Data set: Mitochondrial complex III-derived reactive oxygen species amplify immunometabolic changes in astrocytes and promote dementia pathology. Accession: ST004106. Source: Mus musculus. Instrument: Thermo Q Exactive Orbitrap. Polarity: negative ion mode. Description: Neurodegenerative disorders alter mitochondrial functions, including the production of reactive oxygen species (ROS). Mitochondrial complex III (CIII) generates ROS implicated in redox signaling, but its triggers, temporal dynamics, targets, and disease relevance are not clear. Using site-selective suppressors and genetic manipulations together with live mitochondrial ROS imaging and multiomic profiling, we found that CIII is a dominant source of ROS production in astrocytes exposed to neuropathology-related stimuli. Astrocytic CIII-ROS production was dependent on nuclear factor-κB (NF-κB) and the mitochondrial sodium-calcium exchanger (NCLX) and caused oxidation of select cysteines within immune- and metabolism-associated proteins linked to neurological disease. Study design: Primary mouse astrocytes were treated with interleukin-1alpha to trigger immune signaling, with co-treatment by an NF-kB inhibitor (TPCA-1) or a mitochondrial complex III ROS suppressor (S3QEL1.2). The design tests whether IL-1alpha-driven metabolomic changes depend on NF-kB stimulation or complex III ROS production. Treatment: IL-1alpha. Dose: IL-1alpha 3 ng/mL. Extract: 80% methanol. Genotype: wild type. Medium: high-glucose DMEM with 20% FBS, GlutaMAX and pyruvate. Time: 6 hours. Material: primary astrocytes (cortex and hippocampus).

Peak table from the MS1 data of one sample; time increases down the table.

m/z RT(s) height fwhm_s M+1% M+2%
448.036 452 2.4e4 14 - -
302.027 452 2.3e4 26 - -
254.948 454 3.1e4 55 - -
143.054 455 2.3e4 81 - -
326.124 457 1.2e5 14 17 -
138.031 457 5.1e4 26 - -
114.936 457 4.4e4 46 - -
205.027 457 2.5e4 36 - -
196.028 458 3.2e5 13 6 6
216.087 458 9.5e4 24 - -
380.004 458 4.0e4 36 - -
203.092 458 2.8e4 8 - -
242.078 459 6.8e4 13 - -
487.105 459 5.2e4 18 48 -
509.100 459 4.4e4 18 - -
345.094 461 3.2e5 16 20 10
285.085 461 2.5e5 16 - -
427.097 461 1.4e5 15 29 11
201.035 461 8.2e4 38 - -
223.082 461 5.7e4 16 - -
367.088 461 3.9e4 14 - -
149.042 461 3.2e4 10 - -
204.079 461 3.1e4 11 - -
516.126 461 2.7e4 10 - -
288.060 461 2.3e4 6 - -
292.140 462 9.6e4 31 - -
258.074 462 4.7e4 14 - -
285.093 462 4.0e4 11 - -
515.071 462 3.3e4 14 - -
233.021 463 1.1e5 13 - -
222.098 463 7.5e4 16 - -
100.040 463 6.2e4 19 - -
150.023 463 4.9e4 13 - -
188.036 463 4.9e4 15 - -
116.050 463 4.0e4 14 - -
256.059 463 3.9e4 16 - -
569.108 463 3.7e4 19 - -
261.041 463 3.2e4 13 - -
203.072 463 3.0e4 14 - -
301.059 463 2.8e4 11 - -
